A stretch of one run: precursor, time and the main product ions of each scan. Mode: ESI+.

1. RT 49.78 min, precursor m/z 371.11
strong (>30%): 328.973 194.932
medium (5-30%): 310.968 352.954 294.994 268.990

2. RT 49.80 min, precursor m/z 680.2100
strong (>30%): 663.375 626.896
medium (5-30%): 669.945 662.772 486.996 661.277

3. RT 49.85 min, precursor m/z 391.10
strong (>30%): 148.906 279.034
medium (5-30%): 166.994 371.974 112.921

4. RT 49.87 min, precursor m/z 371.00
strong (>30%): 329.011
medium (5-30%): 311.037 194.943 353.005 177.085 133.004 294.970

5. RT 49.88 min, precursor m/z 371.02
strong (>30%): 329.022 194.977
medium (5-30%): 310.987 352.983 294.925 268.828

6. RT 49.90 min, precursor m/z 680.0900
strong (>30%): 669.980 663.357
medium (5-30%): 661.418 627.146 626.447 662.432 623.180 607.597 647.678 291.238 330.364 606.753 567.154 660.668 486.422 374.707 564.965 618.566 251.718 617.005 592.593 265.139 418.430 619.517 273.943 670.961 637.211 634.341 644.328
weak (<5%): 671.629 485.149 361.394 353.053 334.984 575.458 413.195

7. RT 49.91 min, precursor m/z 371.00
strong (>30%): 328.895
medium (5-30%): 195.044 310.996 353.020 295.020 268.987

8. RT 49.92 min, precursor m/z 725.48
strong (>30%): 590.962 587.905 708.230 706.485 355.684 221.133 531.258
medium (5-30%): 695.154 385.231 707.469 589.020 672.862 341.183 295.718 335.155 582.420 665.408 709.118 694.548 265.128 628.937 664.311 696.390 663.449 242.915 552.245 308.889 590.227 715.055 421.735 508.391 537.574 530.482 688.821 687.587 561.192

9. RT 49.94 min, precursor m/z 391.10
strong (>30%): 148.936 278.985
medium (5-30%): 166.974 371.961 113.013

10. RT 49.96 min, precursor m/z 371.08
strong (>30%): 328.978
medium (5-30%): 195.014 311.014 353.078 294.969

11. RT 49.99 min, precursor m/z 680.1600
strong (>30%): 663.301
medium (5-30%): 669.976 627.072
weak (<5%): 486.837 607.215

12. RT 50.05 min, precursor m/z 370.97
strong (>30%): 328.933
medium (5-30%): 310.964 132.963 177.028 194.960 353.099 283.113 327.364 295.040 286.985

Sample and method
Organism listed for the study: Uncultured marine microbial community
Mass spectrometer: LTQ
Study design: Intact polar lipids were extracted from marine particulate organic matter collected in the water column of a Pacific Ocean trench region. Runs are labelled by sampling depth and ionization mode.
Extract: intact polar lipids
Material: marine particulate organic matter
Setting: water column depth 140 m
Method: positive ionization, LTQ
Dataset: Intact Polar Lipids from Marine Particulate Org Surface
